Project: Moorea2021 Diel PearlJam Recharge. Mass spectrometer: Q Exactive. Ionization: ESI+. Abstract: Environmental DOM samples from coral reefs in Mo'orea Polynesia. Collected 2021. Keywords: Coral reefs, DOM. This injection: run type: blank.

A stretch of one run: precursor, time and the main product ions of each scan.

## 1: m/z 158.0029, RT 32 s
78.9973(0.15)
97.0077(0.46)
98.0965(0.06)
106.9920(0.80)
125.0026(1.00)

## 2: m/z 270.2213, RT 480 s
87.0442(0.33)
105.0336(0.11)
149.0598(1.00)
270.2218(0.61)

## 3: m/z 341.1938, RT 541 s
90.9768(0.05)
107.0856(0.05)
109.0647(0.05)
111.0809(0.05)
117.0541(0.04)
126.0915(0.08)
213.1417(0.08)
223.1326(0.06)
323.2549(0.06)
341.1962(1.00)
